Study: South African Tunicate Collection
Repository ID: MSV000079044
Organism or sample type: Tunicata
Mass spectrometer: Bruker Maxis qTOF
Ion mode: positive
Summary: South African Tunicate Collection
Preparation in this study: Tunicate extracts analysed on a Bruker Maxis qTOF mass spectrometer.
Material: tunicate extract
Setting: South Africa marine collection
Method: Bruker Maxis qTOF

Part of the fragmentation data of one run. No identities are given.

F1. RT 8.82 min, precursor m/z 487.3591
m/z (Th) = 108.978 125.001 143.060 160.022 184.074 185.075 187.032 228.051 229.054 230.058 231.049 263.129 267.229 352.303 353.308 394.784 485.111 487.357
RelativeIntensity = 4 10 7 10 84 14 11 8 100 23 5 5 8 31 9 6 24 30

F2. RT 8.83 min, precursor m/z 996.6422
m/z (Th) = 160.016 184.072 229.054 230.058 231.058 232.048 273.087 314.305 771.617 969.641 996.641
RelativeIntensity = 4 6 100 9 9 6 4 5 4 5 26

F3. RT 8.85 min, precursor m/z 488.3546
m/z (Th) = 104.111 119.053 143.058 160.019 184.074 185.074 186.077 187.034 202.042 228.051 229.054 230.054 231.051 237.215 352.306 353.306 486.103 488.355
RelativeIntensity = 5 5 6 10 87 5 7 11 8 11 100 24 9 6 46 9 6 43

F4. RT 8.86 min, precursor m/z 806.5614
m/z (Th) = 184.073 204.088 209.031 211.101 229.054 230.051 231.054 311.294 413.257 419.325 487.716 491.274 562.967 572.173 802.674 803.661 804.634 806.555
RelativeIntensity = 37 13 9 10 100 28 11 8 10 6 8 6 9 8 6 8 6 20

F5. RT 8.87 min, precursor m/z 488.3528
m/z (Th) = 98.982 125.002 143.061 160.021 184.074 185.075 187.033 203.042 228.048 229.055 230.055 231.052 253.211 352.302 353.305 361.243 395.267 488.354
RelativeIntensity = 6 7 14 11 96 9 11 6 7 100 25 10 7 28 18 7 7 40

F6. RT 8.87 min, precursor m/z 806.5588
m/z (Th) = 184.073 204.089 229.054 230.057 231.052 432.319 489.080 491.075 689.434 802.695 806.556
RelativeIntensity = 25 15 100 16 7 11 7 9 8 7 19

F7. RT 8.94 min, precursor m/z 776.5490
m/z (Th) = 85.863 184.073 187.033 213.113 228.048 229.055 230.059 258.053 399.218 441.756 489.085 591.569 640.425 694.002 774.641 776.549
RelativeIntensity = 5 30 5 5 3 100 16 5 6 5 7 6 6 4 4 25

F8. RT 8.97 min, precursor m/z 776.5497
m/z (Th) = 184.073 228.048 229.054 230.059 231.052 300.974 591.560 634.770 773.595 774.556 776.542
RelativeIntensity = 17 4 100 26 9 3 3 3 5 4 9

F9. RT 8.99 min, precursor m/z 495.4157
m/z (Th) = 124.998 184.074 214.063 229.053 230.055 231.047 237.221 238.225 256.264 259.204 260.205 261.112 261.211 277.217 493.270
RelativeIntensity = 4 15 4 19 8 3 10 7 4 100 34 4 5 8 4

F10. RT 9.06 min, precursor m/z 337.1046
m/z (Th) = 97.100 100.076 161.096 198.182 224.128 260.189 265.250 278.168 293.181 299.881 303.301 304.248 321.316 335.181 335.227 335.260 335.296 337.105
RelativeIntensity = 7 6 7 4 12 4 5 5 8 6 5 5 6 10 4 4 5 100

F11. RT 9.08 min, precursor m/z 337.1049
m/z (Th) = 100.072 123.115 141.128 147.074 153.128 159.129 195.090 198.183 224.127 278.238 293.176 319.303 321.317 322.326 335.186 335.254 335.340 337.105
RelativeIntensity = 7 8 5 4 5 5 5 5 4 4 8 5 9 4 11 5 4 100

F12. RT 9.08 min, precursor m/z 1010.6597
m/z (Th) = 160.019 184.073 229.054 230.056 231.059 556.263 764.596 1010.658
RelativeIntensity = 8 15 100 17 11 6 4 14

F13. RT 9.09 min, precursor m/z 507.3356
m/z (Th) = 184.075 211.173 213.085 227.202 229.054 230.055 237.223 259.203 260.211 271.205 273.218 274.225 275.193 277.214 291.222 396.794 505.342 507.329
RelativeIntensity = 47 8 14 7 100 12 7 38 14 17 45 10 12 12 11 7 9 9

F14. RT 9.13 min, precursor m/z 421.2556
m/z (Th) = 121.105 127.151 147.116 149.978 153.053 171.143 184.075 419.245 419.282 421.256
RelativeIntensity = 7 8 8 8 10 6 5 9 11 100

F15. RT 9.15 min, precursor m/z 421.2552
m/z (Th) = 153.059 156.144 171.139 182.949 214.055 237.785 251.238 303.252 309.129 313.273 361.204 361.234 405.794 419.279 419.320 421.257
RelativeIntensity = 9 4 12 5 4 5 4 5 4 5 6 5 5 7 5 100

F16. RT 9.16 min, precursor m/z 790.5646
m/z (Th) = 184.074 185.079 202.048 229.055 230.057 231.054 333.194 337.311 359.165 421.251 489.290 774.526 788.525 790.565
RelativeIntensity = 18 4 6 100 17 5 3 4 3 3 4 3 4 18

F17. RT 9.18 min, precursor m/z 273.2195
m/z (Th) = 109.101 131.084 147.120 159.114 161.134 171.104 189.122 197.134 199.142 201.166 217.155 231.170 235.199 255.238 271.189 271.244 271.283 273.219
RelativeIntensity = 6 6 16 10 5 8 7 6 8 6 5 5 5 5 20 10 5 100

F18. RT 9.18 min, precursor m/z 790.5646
m/z (Th) = 143.060 160.020 184.073 187.033 227.112 228.051 229.054 230.058 231.053 232.059 520.791 605.583 788.608 790.562
RelativeIntensity = 5 5 30 5 3 5 100 22 7 4 3 4 4 14

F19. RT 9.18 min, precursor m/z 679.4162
m/z (Th) = 111.116 184.072 214.070 224.212 229.047 242.131 267.264 337.099 353.289 366.153 384.241 405.330 466.278 495.404 496.412 501.516 623.363 679.416
RelativeIntensity = 7 34 7 7 9 6 6 9 7 7 6 7 7 22 17 7 7 100

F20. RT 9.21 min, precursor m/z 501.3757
m/z (Th) = 160.016 184.074 186.077 197.081 221.988 223.203 229.055 230.055 231.063 249.183 251.238 252.241 262.112 263.224 267.230 361.230 409.295 501.374
RelativeIntensity = 8 45 8 8 8 10 54 8 10 8 67 15 9 9 13 9 8 100

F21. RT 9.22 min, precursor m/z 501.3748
m/z (Th) = 121.098 133.064 159.982 181.115 184.073 187.031 198.088 229.055 230.059 236.089 237.219 239.195 249.221 251.195 251.236 252.240 267.232 501.376
RelativeIntensity = 10 11 7 7 52 7 8 61 20 9 10 7 9 12 100 19 9 44

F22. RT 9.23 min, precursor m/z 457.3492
m/z (Th) = 110.026 181.204 184.076 201.122 205.082 209.193 217.098 223.201 229.052 233.078 237.224 251.236 305.118 454.411 455.232 455.311 457.350
RelativeIntensity = 7 7 13 7 10 9 7 5 9 5 7 28 8 7 6 10 100

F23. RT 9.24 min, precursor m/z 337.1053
m/z (Th) = 61.906 171.067 199.063 224.134 251.241 295.200 302.295 334.268 335.188 335.263 335.296 337.104
RelativeIntensity = 5 5 5 4 6 6 4 4 7 5 6 100

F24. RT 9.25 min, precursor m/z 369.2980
m/z (Th) = 184.078 252.239 273.217 333.290 350.219 355.293 367.158 369.296
RelativeIntensity = 5 6 5 6 6 6 9 100

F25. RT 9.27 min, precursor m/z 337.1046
m/z (Th) = 127.077 153.058 195.054 251.236 260.233 279.147 293.175 299.162 313.220 316.287 319.265 335.121 335.171 335.221 335.297 337.106
RelativeIntensity = 4 10 4 5 3 5 4 4 4 5 6 3 8 18 6 100

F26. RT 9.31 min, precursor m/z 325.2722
m/z (Th) = 95.090 125.094 163.111 240.054 265.259 267.263 285.277 286.284 323.164 323.202 323.264 325.272
RelativeIntensity = 6 4 6 6 4 4 6 3 5 7 10 100

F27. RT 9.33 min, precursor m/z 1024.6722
m/z (Th) = 144.068 175.028 184.076 204.084 228.047 229.054 230.055 313.178 1024.675
RelativeIntensity = 5 5 8 7 5 100 8 4 14

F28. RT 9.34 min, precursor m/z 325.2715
m/z (Th) = 97.067 109.105 169.096 226.095 285.210 285.283 289.290 303.283 323.259 325.271
RelativeIntensity = 6 6 6 6 8 9 5 13 8 100

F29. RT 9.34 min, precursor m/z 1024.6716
m/z (Th) = 83.881 144.065 160.022 184.071 187.032 229.054 230.057 231.049 336.147 344.354 616.561 700.426 1024.673
RelativeIntensity = 6 4 7 14 5 100 13 10 4 6 4 4 20

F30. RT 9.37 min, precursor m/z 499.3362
m/z (Th) = 121.065 147.112 160.019 184.075 185.074 187.033 213.076 218.120 229.055 230.057 231.049 233.083 251.235 254.136 301.136 335.220 444.306 497.270
RelativeIntensity = 9 5 8 43 8 6 7 8 100 20 6 6 19 8 6 7 6 6

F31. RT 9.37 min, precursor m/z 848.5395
m/z (Th) = 125.002 184.074 185.084 186.077 249.292 432.455 477.745 531.470 535.312 612.772 807.995 830.533 831.524 845.581 846.491 848.551
RelativeIntensity = 7 100 10 7 7 8 7 5 6 8 18 15 9 5 10 16

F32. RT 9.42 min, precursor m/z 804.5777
m/z (Th) = 149.027 184.072 185.076 187.039 203.938 229.054 230.058 231.053 283.193 337.112 489.081 491.082 493.074 754.488 801.548 802.449 802.667 804.585
RelativeIntensity = 8 44 7 5 6 100 18 9 6 6 8 4 4 5 7 5 8 10

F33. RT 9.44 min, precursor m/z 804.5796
m/z (Th) = 107.084 143.060 149.023 150.028 184.075 228.043 229.055 230.054 231.056 489.077 491.084 492.096 493.076 551.490 552.503 623.461 802.581 804.573
RelativeIntensity = 5 7 16 4 30 8 100 11 12 8 6 5 5 4 8 4 8 11

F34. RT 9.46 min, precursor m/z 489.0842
m/z (Th) = 145.065 149.025 150.028 172.957 174.950 180.122 184.073 185.076 229.054 230.040 237.046 245.082 258.089 354.144 417.027 419.019 463.250 489.080
RelativeIntensity = 7 100 17 10 12 8 32 8 29 19 9 8 6 7 26 11 6 40

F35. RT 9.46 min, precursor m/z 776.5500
m/z (Th) = 145.813 149.026 184.072 206.088 229.055 230.063 375.253 419.346 465.280 472.309 510.248 514.830 591.574 592.575 774.517 774.585 774.635 776.546
RelativeIntensity = 8 18 100 8 79 8 9 8 6 10 6 8 10 9 9 7 10 25

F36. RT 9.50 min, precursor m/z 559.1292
m/z (Th) = 184.072 199.054 223.064 224.063 226.038 263.036 283.224 297.240 305.243 333.160 337.112 340.268 356.064 372.101 373.091 430.282 557.338 559.129
RelativeIntensity = 14 7 12 10 7 8 7 7 8 8 7 7 8 9 10 6 9 100

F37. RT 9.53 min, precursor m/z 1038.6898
m/z (Th) = 160.019 187.035 202.051 204.081 229.055 230.058 231.058 407.173 516.329 549.343 840.333 1035.639 1038.685
RelativeIntensity = 8 4 4 5 100 8 8 5 8 5 5 4 27

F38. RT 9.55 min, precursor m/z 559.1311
m/z (Th) = 207.030 223.066 225.042 225.062 226.046 268.988 283.038 286.013 287.006 301.061 302.064 337.102 356.066 357.072 372.104 373.098 374.099 559.131
RelativeIntensity = 3 4 4 3 4 3 3 3 5 6 3 4 3 3 3 4 4 100

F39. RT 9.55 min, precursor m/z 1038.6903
m/z (Th) = 160.022 184.072 204.092 228.053 229.056 230.058 230.104 231.052 339.158 353.305 516.338 549.334 1038.687
RelativeIntensity = 4 5 4 4 100 14 4 4 4 4 7 3 29

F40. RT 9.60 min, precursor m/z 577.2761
m/z (Th) = 184.074 184.996 228.141 251.240 261.115 292.152 301.141 321.143 325.285 335.172 337.111 339.217 373.198 408.228 521.214 575.365 575.453 577.274
RelativeIntensity = 6 6 7 6 7 12 5 7 5 5 6 5 7 9 6 7 7 100

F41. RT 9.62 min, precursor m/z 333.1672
m/z (Th) = 123.113 149.059 189.159 240.272 250.216 277.097 277.220 291.228 313.284 317.281 331.225 331.274 333.168
RelativeIntensity = 8 21 6 5 6 10 8 8 7 5 6 12 100

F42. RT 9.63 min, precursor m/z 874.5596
m/z (Th) = 142.179 178.054 184.073 185.076 186.076 204.098 229.052 308.957 309.969 463.313 577.281 856.564 857.549 858.527 870.439 870.558 871.585 874.557
RelativeIntensity = 8 8 100 20 11 7 6 7 9 6 7 10 6 9 6 8 8 27

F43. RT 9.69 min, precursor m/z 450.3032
m/z (Th) = 107.049 148.076 227.237 228.239 284.243 390.284 418.278 419.283
RelativeIntensity = 4 16 100 9 5 5 25 8

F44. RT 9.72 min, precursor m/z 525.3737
m/z (Th) = 50.963 125.002 143.059 160.019 184.074 190.129 214.062 225.075 229.056 243.100 264.125 282.137 298.225 319.190 483.351 490.271 525.377
RelativeIntensity = 8 6 5 6 18 9 15 5 9 6 11 7 6 8 5 8 100

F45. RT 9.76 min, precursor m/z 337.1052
m/z (Th) = 151.145 180.180 293.173 317.171 335.116 335.180 335.272 337.104
RelativeIntensity = 6 5 9 4 3 13 6 100

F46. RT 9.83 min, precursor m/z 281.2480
m/z (Th) = 95.097 102.101 111.113 139.146 149.022 150.029 155.108 191.183 193.162 223.114 223.210 234.222 251.113 263.240 279.090 279.226 279.263 281.246
RelativeIntensity = 32 30 22 29 98 19 39 29 36 22 39 26 30 38 19 48 22 100

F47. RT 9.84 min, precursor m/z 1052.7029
m/z (Th) = 82.118 184.074 204.082 229.056 229.107 230.058 300.123 626.419 1052.695
RelativeIntensity = 7 9 10 100 5 16 7 6 15

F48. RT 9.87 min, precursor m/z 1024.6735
m/z (Th) = 126.063 184.076 229.055 230.057 231.046 305.097 346.136 427.332 435.223 565.402 637.414 666.388 799.639 1006.652 1022.605 1024.665
RelativeIntensity = 7 13 100 22 4 6 6 7 6 4 6 4 7 8 5 23

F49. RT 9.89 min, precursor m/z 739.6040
m/z (Th) = 184.074 381.298 382.298 383.302 384.310 385.233 386.244
RelativeIntensity = 7 100 28 7 4 16 5

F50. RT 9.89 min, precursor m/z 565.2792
m/z (Th) = 109.065 184.076 268.274 326.098 333.168 393.207 448.183 449.196 464.220 465.230 477.264 478.240 515.231 537.264 547.273 550.255 563.362 565.281
RelativeIntensity = 7 11 7 7 7 9 8 7 7 7 10 10 9 8 18 8 10 100

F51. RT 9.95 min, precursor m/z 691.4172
m/z (Th) = 184.074 229.053 233.082 258.120 315.145 325.274 333.171 352.278 416.270 436.214 510.424 543.322 547.470 549.483 551.507 688.514 689.525 691.418
RelativeIntensity = 19 6 6 7 7 6 12 6 5 7 12 8 11 8 5 9 7 100

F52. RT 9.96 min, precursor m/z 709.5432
m/z (Th) = 184.073 185.074 199.150 282.152 333.186 337.099 337.191 365.137 381.299 523.433 524.458 690.432 705.591 706.514 706.836 707.398 707.489 709.547
RelativeIntensity = 100 11 8 6 8 6 8 7 7 6 7 6 6 9 8 15 6 60

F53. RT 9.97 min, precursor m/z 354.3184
m/z (Th) = 101.041 111.057 113.079 117.077 127.095 137.063 184.073 251.275 295.283 313.293 314.293 315.291 331.303 332.304 333.297 350.314 352.327 354.320
RelativeIntensity = 8 5 6 7 7 5 6 6 15 44 10 6 100 25 6 6 5 28

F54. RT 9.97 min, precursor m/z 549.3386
m/z (Th) = 151.076 161.060 173.141 179.070 185.084 192.143 207.069 225.074 226.075 249.123 269.288 273.235 308.961 377.193 489.314 509.287 547.365 549.338
RelativeIntensity = 14 9 6 15 10 6 9 7 7 6 7 6 5 5 8 5 6 100

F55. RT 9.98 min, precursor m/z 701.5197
m/z (Th) = 63.046 184.073 185.081 229.076 311.257 333.167 337.107 338.109 363.252 388.201 413.264 419.656 549.352 583.388 658.335 698.479 699.459 701.529
RelativeIntensity = 7 100 13 6 7 6 17 8 10 6 6 8 11 10 7 7 9 43

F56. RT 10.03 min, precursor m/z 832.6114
m/z (Th) = 159.138 160.024 184.073 185.069 186.078 187.036 204.086 229.055 230.059 231.055 467.687 549.355 577.531 814.613 828.648 830.559 832.601
RelativeIntensity = 5 4 100 6 5 7 4 53 17 5 6 4 3 4 5 15 17

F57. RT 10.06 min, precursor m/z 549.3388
m/z (Th) = 133.063 139.080 161.060 167.069 179.068 183.067 184.070 185.082 189.054 197.083 207.067 208.069 225.073 321.134 377.194 489.311 546.378 549.341
RelativeIntensity = 8 9 11 22 11 9 7 19 6 6 11 9 15 6 6 11 22 100

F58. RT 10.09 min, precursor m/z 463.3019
m/z (Th) = 107.049 121.064 131.076 133.055 148.076 159.073 184.081 280.258 296.241 325.273 368.317 395.225 404.295 405.305 432.292 433.296 461.249 463.303
RelativeIntensity = 9 5 5 7 33 4 4 4 5 6 4 5 8 5 22 10 6 100

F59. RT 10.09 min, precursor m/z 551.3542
m/z (Th) = 167.071 179.071 185.080 225.079 266.141 270.271 283.173 331.316 377.190 379.214 405.229 437.216 439.229 483.994 491.327 549.340 549.452 551.354
RelativeIntensity = 17 11 10 14 11 8 9 9 7 12 9 20 11 8 8 91 10 100

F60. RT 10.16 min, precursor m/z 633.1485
m/z (Th) = 184.073 224.064 225.061 266.143 285.011 299.060 301.059 356.075 357.065 358.070 361.031 371.099 373.101 374.106 447.122 572.382 630.408 633.150
RelativeIntensity = 8 11 13 8 9 8 10 9 8 9 11 17 12 11 10 8 10 100

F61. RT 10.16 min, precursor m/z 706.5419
m/z (Th) = 184.074 224.237 229.049 236.241 237.220 254.248 272.255 463.295 490.464 508.470 526.484 544.495 545.496 546.498 563.503 692.500 703.410 703.517
RelativeIntensity = 39 14 10 9 10 49 20 10 8 11 26 100 46 8 9 10 11 17

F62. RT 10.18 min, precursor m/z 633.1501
m/z (Th) = 207.031 223.063 225.045 248.129 285.013 286.011 294.184 299.066 300.060 301.062 355.066 357.068 371.100 372.103 373.102 374.101 631.394 633.152
RelativeIntensity = 5 9 7 6 4 5 5 5 4 6 5 6 9 7 8 6 6 100

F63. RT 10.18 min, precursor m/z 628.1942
m/z (Th) = 207.034 223.064 225.045 266.999 281.052 285.010 297.082 299.062 300.063 355.071 356.070 357.068 359.028 371.102 372.101 373.099 445.120 446.122
RelativeIntensity = 16 57 22 20 15 30 20 30 9 30 21 9 14 100 41 24 28 12

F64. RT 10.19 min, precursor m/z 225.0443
m/z (Th) = 125.095 129.094 138.972 178.968 179.962 191.003 207.031 208.031 209.014 209.120 211.018 212.006 223.064 223.101 223.131 223.207 225.046
RelativeIntensity = 9 9 5 7 8 27 40 7 35 9 8 6 13 8 7 35 100

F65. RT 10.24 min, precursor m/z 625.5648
m/z (Th) = 176.139 195.154 205.127 223.065 234.149 280.157 284.114 321.145 353.127 391.261 392.272 463.302 489.510 490.447 491.443 623.365 623.470 625.565
RelativeIntensity = 10 8 9 10 11 36 8 8 7 7 7 18 12 7 9 9 13 100

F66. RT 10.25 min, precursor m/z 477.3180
m/z (Th) = 145.104 148.079 153.056 154.059 184.074 185.126 193.048 208.120 230.062 264.121 323.187 365.189 407.298 434.314 450.397 474.348 475.325 477.318
RelativeIntensity = 5 6 11 8 4 4 3 6 4 4 4 8 5 4 5 3 5 100

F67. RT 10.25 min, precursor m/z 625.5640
m/z (Th) = 172.130 197.079 233.076 234.150 244.095 280.156 285.018 299.058 320.143 347.195 376.211 451.302 489.523 490.443 491.439 507.340 607.517 625.564
RelativeIntensity = 7 7 10 8 7 22 12 9 7 7 13 13 11 12 10 7 13 100

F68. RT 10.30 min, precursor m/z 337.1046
m/z (Th) = 97.996 107.047 121.102 149.129 281.252 293.177 317.898 335.184 335.215 335.289 337.105
RelativeIntensity = 6 8 6 9 11 9 7 9 10 8 100

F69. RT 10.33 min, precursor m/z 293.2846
m/z (Th) = 123.124 155.110 179.178 181.157 205.164 209.200 275.275 276.230 291.195 291.263 293.284
RelativeIntensity = 6 6 6 6 7 7 9 7 13 17 100

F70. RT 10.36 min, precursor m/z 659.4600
m/z (Th) = 122.098 175.089 269.151 289.148 333.145 334.126 353.214 417.270 418.275 419.276 446.254 463.282 529.327 547.334 548.333 562.504 599.443 659.459
RelativeIntensity = 6 6 13 10 9 11 7 13 8 8 10 7 9 8 8 7 9 100

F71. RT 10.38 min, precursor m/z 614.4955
m/z (Th) = 204.171 229.053 235.103 338.188 475.499 476.347 476.501 477.319 478.442 479.445 481.434 611.316 611.470 611.553 612.315 612.560 612.809 614.496
RelativeIntensity = 7 9 8 5 9 6 5 9 99 31 8 9 5 31 6 19 7 100

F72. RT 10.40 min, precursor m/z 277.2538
m/z (Th) = 97.064 123.096 137.096 137.127 149.024 149.146 165.137 169.969 233.198 236.049 254.064 273.067 275.103 275.159 275.202 275.243
RelativeIntensity = 54 53 46 45 100 61 52 39 52 78 37 61 84 83 46 68

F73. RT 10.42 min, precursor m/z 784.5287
m/z (Th) = 184.073 189.013 301.140 391.282 392.282 393.298 394.300 395.301 399.217 413.267 414.270 415.271 474.356 782.584 784.529
RelativeIntensity = 49 3 7 4 4 100 20 7 3 64 28 9 8 5 19

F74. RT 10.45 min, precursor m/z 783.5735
m/z (Th) = 184.073 301.140 391.282 392.286 393.298 394.303 395.298 413.266 414.272 415.277
RelativeIntensity = 22 11 32 11 100 25 4 94 26 6
